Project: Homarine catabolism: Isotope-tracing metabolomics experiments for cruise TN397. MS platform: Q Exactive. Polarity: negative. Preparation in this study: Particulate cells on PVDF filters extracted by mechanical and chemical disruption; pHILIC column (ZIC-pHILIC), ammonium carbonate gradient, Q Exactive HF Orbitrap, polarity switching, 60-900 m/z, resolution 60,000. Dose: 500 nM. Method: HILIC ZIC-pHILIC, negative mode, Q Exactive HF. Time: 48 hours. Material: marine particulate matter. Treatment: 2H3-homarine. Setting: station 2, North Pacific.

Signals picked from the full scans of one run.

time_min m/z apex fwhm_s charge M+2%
18.91 96.9590 5.4e6 4 - -
18.91 61.9871 1.5e6 10 - -
18.96 156.0117 6.8e6 835 - -
18.96 80.9640 9.0e5 8 - -
19.02 212.0747 2.0e7 749 1 -
19.04 98.9657 9.1e5 39 - -
19.05 96.9590 9.9e5 11 - -
19.13 61.0167 7.2e5 6 - -
19.14 91.0290 1.4e6 66 1 -
19.14 132.0557 9.8e5 32 - -
19.19 80.9640 8.0e5 7 - -
19.22 96.9590 1.3e6 4 - -
19.33 65.0133 1.4e6 95 - -
19.44 92.0243 9.1e5 73 - -
19.44 61.0165 8.3e5 6 - -
19.47 80.9640 7.5e5 39 - -
19.56 92.0243 8.3e5 13 - -
19.62 61.0167 8.7e5 6 - -
19.65 98.9657 7.8e5 17 - -
19.70 61.9871 1.2e6 7 - -
19.82 132.0557 8.9e5 46 - -
19.84 61.9871 1.1e6 6 - -
19.87 92.0243 9.3e5 26 - -
19.96 98.9657 7.4e5 15 - -
20.04 61.9871 1.1e6 11 - -
20.06 96.9590 1.0e6 5 - -
20.15 98.9657 7.3e5 14 - -
20.17 80.9640 7.9e5 10 - -
20.21 96.9590 1.5e6 4 - -
20.21 61.9871 1.3e6 15 - -
20.27 132.0557 8.5e5 6 - -
20.43 61.0166 7.1e5 8 - -
20.54 61.9871 1.1e6 8 - -
20.57 92.0242 1.0e6 5 - -
20.58 106.0400 7.5e6 254 1 1
20.58 107.0352 2.1e6 84 1 -
20.58 132.0557 1.0e6 20 - -
20.58 145.0511 8.4e5 183 1 -
20.58 122.0349 7.3e5 28 - -
20.58 90.0086 6.4e5 20 - -
20.60 61.0166 6.4e5 7 - -
20.64 92.0243 1.1e6 51 - -
20.64 122.0349 6.7e5 7 - -
20.66 96.9590 7.5e5 6 - -
20.88 61.0166 7.4e5 9 - -
20.88 80.9640 7.2e5 12 - -
20.88 96.9590 6.9e5 5 - -
20.92 61.9871 1.1e6 20 - -
21.03 122.0349 6.3e5 7 1 -
21.06 61.9871 1.1e6 11 - -
21.12 132.0557 1.1e6 11 - -
21.12 122.0349 8.1e5 11 - -
21.17 80.9640 7.4e5 24 - -
21.20 61.9871 1.1e6 7 - -
21.20 96.9590 7.9e5 4 - -
21.42 132.0557 9.9e5 18 - -
21.43 61.9871 1.1e6 4 - -
21.43 82.0287 6.9e5 180 - -
21.45 122.0349 6.7e5 36 1 -
21.48 61.9871 1.1e6 6 - -
21.48 96.9590 8.6e5 6 - -
21.57 61.0166 6.3e5 16 - -
21.62 92.0242 7.5e5 4 - -
21.68 132.0557 9.7e5 7 - -
21.76 61.0165 6.6e5 6 - -
21.77 80.9640 7.8e5 43 - -
21.84 61.9871 1.1e6 11 - -
21.84 132.0557 9.4e5 16 - -
21.88 61.9871 1.0e6 16 - -
21.96 122.0349 6.9e5 13 - -
21.98 92.0243 9.8e5 23 - -
22.07 132.0557 9.0e5 7 - -
22.08 92.0242 1.0e6 18 - -
22.08 61.0170 8.4e5 4 - -
22.08 82.0286 7.1e5 22 - -
22.18 61.9871 9.6e5 5 - -
22.18 122.0349 6.8e5 8 - -
22.27 61.0166 8.2e5 12 - -
22.46 92.0242 1.1e6 12 - -
22.52 61.9871 1.2e6 6 - -
22.53 122.0349 7.4e5 19 - -
22.53 96.9590 7.2e5 4 - -
22.58 132.0557 9.7e5 31 - -
22.58 136.0507 7.9e5 110 - -
22.58 81.0446 6.8e5 71 - -
22.61 80.9640 7.3e5 46 - -
22.64 61.9871 1.1e6 9 - -
22.67 105.0447 6.4e5 44 - -
22.69 92.0243 1.2e6 44 - -
22.69 82.0286 8.9e5 25 - -
22.78 91.0290 1.7e6 195 - -
22.78 65.0133 1.7e6 143 - -
22.78 132.0557 9.3e5 14 - -
22.78 134.0350 7.2e5 127 - -
22.78 86.0236 6.4e5 54 - -
22.84 122.0349 8.5e5 24 - -
23.00 132.9833 7.0e5 20 - -
23.01 61.9871 8.3e5 16 - -
23.04 132.0557 7.1e5 5 - -
23.12 66.0085 7.3e5 10 - -
